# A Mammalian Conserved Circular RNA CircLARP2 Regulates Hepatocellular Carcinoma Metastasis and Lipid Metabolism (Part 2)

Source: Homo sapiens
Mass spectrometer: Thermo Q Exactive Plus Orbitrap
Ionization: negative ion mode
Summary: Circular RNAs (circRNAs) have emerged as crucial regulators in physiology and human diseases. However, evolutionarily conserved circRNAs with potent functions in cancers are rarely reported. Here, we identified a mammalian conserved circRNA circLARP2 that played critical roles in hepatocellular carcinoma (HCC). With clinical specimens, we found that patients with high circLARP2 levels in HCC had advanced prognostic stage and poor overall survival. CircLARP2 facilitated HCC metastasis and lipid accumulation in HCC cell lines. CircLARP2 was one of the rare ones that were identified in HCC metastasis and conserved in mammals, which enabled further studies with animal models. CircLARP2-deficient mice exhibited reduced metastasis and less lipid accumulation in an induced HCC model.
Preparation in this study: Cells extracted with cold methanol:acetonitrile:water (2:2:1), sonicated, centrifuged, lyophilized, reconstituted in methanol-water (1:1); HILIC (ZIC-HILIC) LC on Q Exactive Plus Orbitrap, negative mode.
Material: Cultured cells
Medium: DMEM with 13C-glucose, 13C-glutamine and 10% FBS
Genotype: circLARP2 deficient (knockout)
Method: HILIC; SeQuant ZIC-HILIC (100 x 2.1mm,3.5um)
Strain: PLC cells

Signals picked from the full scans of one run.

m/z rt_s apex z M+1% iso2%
294.880 32 2.8e5 1 17 40
149.937 32 2.0e5 - - -
168.836 32 7.6e5 - - -
130.983 32 7.5e5 1 12 14
304.908 32 6.9e5 1 16 20
159.979 32 3.2e5 - - -
275.906 32 3.1e5 - - -
288.936 32 2.9e5 1 17 12
174.829 32 2.7e5 - - -
148.949 32 2.6e5 1 14 52
164.927 32 2.2e5 - - -
147.921 32 1.6e5 - - -
320.886 32 4.4e5 1 8 8
146.961 32 3.1e5 - - -
272.959 32 3.1e5 1 26 31
276.914 32 1.8e5 - - -
154.933 32 1.8e5 - - -
443.831 33 2.7e5 - - -
192.929 33 1.7e5 - - -
193.926 33 1.7e5 - - -
198.922 33 1.7e5 - - -
238.756 33 1.6e5 - - -
362.941 33 7.8e5 - - -
294.953 33 6.1e5 1 16 -
397.888 33 4.0e5 - - -
242.943 33 3.9e5 - - -
402.885 33 3.6e5 - - -
378.918 33 2.8e5 - - -
371.900 33 2.7e5 - - -
310.931 33 2.4e5 - - -
514.893 33 2.1e5 - - -
498.916 33 2.0e5 - - -
404.881 33 2.0e5 - - -
650.867 33 1.4e5 - - -
334.911 33 1.4e5 - - -
734.828 34 7.0e5 - - -
198.803 34 6.0e5 - - -
365.888 34 6.0e5 - - -
401.885 34 5.9e5 - - -
333.898 34 5.8e5 1 23 46
